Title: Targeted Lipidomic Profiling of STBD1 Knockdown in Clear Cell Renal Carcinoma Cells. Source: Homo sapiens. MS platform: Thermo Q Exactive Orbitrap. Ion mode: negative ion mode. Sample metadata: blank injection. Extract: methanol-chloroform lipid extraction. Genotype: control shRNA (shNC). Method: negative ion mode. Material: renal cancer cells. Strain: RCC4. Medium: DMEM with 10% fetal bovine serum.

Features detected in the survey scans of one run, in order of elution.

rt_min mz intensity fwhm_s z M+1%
14.04 806.6196 6.4e4 6 - -
14.04 964.6237 5.7e4 11 - -
14.04 254.9169 5.0e4 8 - -
14.04 733.6467 5.0e4 6 - -
14.04 678.6413 4.6e4 11 - -
14.04 782.8319 4.3e4 267 - -
14.04 1032.6117 4.2e4 10 - -
14.04 734.6480 3.9e4 6 - -
14.04 776.5424 3.8e4 6 - -
14.04 295.2280 3.8e4 8 - -
14.04 1011.7630 3.4e4 11 - -
14.04 576.8651 3.4e4 11 - -
14.04 850.8205 3.0e4 13 - -
14.04 322.9045 3.0e4 10 - -
14.04 579.8721 3.0e4 20 - -
14.04 254.9264 2.8e4 13 - -
14.04 471.3330 2.8e4 15 - -
14.04 772.8030 2.7e4 174 - -
14.04 594.8433 2.6e4 18 - -
14.04 498.9149 2.5e4 44 - -
14.04 648.4698 2.4e4 24 - -
14.04 390.9023 2.4e4 14 - -
14.04 283.2646 2.4e4 19 - -
14.04 431.2599 2.3e4 34 - -
14.04 398.8865 2.2e4 16 - -
14.04 702.8778 2.2e4 16 - -
14.04 322.9138 2.2e4 18 - -
14.04 566.9023 2.1e4 41 - -
14.04 211.0612 2.1e4 13 - -
14.04 227.0922 2.0e4 13 - -
14.04 289.1296 2.0e4 20 - -
14.04 208.0976 1.9e4 19 - -
14.04 386.8626 1.7e4 47 - -
14.04 239.0925 1.5e4 16 - -
14.04 283.1556 1.5e4 29 - -
14.07 773.4950 9.8e4 8 1 39
14.07 1100.5986 3.2e4 10 - -
14.07 589.9016 2.6e4 18 - -
14.07 474.3095 2.5e4 10 - -
14.07 784.8289 2.2e4 16 - -
14.07 390.8918 2.0e4 13 - -
14.07 359.2076 1.7e4 13 - -
14.07 317.9657 1.6e4 19 - -
14.07 352.9115 1.5e4 72 - -
14.07 528.8533 1.3e4 16 - -
14.09 860.8483 1.9e4 95 - -
14.12 365.8882 1.3e4 74 - -
14.12 532.8667 1.2e4 72 - -
14.15 1037.7804 1.5e4 7 - -
14.15 740.8478 1.2e4 24 - -
14.15 657.8894 1.1e4 16 - -
14.17 710.6230 2.8e4 6 - -
14.17 720.6529 2.4e4 6 1 58
14.17 574.8496 1.6e4 153 - -
14.17 529.8694 1.1e4 36 - -
14.20 624.8658 1.6e4 67 - -
14.23 776.8150 1.8e4 74 - -
14.25 720.7933 1.3e4 13 1 63
14.25 531.8841 1.2e4 24 - -
14.25 325.2026 1.1e4 13 - -
14.25 530.8685 1.0e4 41 - -
14.28 461.8826 1.0e4 10 - -
14.31 722.6683 1.0e5 7 1 50
14.31 712.6389 8.5e4 7 - -
14.31 836.6451 4.3e4 7 - -
14.31 605.8889 2.6e4 130 - -
14.31 948.7741 1.6e4 91 - -
14.31 682.8244 1.0e4 8 - -
14.34 886.7369 6.7e4 8 1 60
14.34 876.7081 4.3e4 7 - -
14.34 248.9864 2.7e4 184 - -
14.34 238.8915 1.2e4 14 - -
14.36 203.9408 1.2e4 24 - -
14.36 464.8790 1.2e4 28 - -
14.36 312.8762 1.0e4 52 - -
14.39 764.6394 5.5e4 6 1 49
14.39 1008.8101 3.7e4 6 1 84
14.39 980.7715 2.5e4 10 1 59
14.39 226.9625 2.2e4 16 - -
14.39 756.6657 1.8e4 7 - -
14.39 788.5452 1.7e4 36 - -
14.39 692.8536 1.5e4 83 - -
14.39 203.0922 1.4e4 23 - -
14.39 335.8915 1.2e4 39 - -
14.39 642.8376 1.2e4 96 - -
14.42 730.8207 1.8e4 44 - -
14.42 253.1447 1.2e4 51 - -
14.42 314.2423 1.1e4 47 - -
14.42 866.7978 1.0e4 26 - -
14.45 947.7725 2.4e4 59 - -
14.45 740.6787 2.1e4 6 - -
14.45 208.0977 1.1e4 18 - -
14.45 281.8539 1.1e4 20 - -
14.47 918.8071 1.5e4 87 - -
14.53 698.6232 1.1e5 7 1 57
14.53 725.6424 5.1e4 8 - -
14.53 728.6338 2.3e4 7 - -
14.53 742.5734 2.3e4 7 - -
14.53 766.7864 1.2e4 10 - -
14.53 842.6647 1.2e4 8 - -
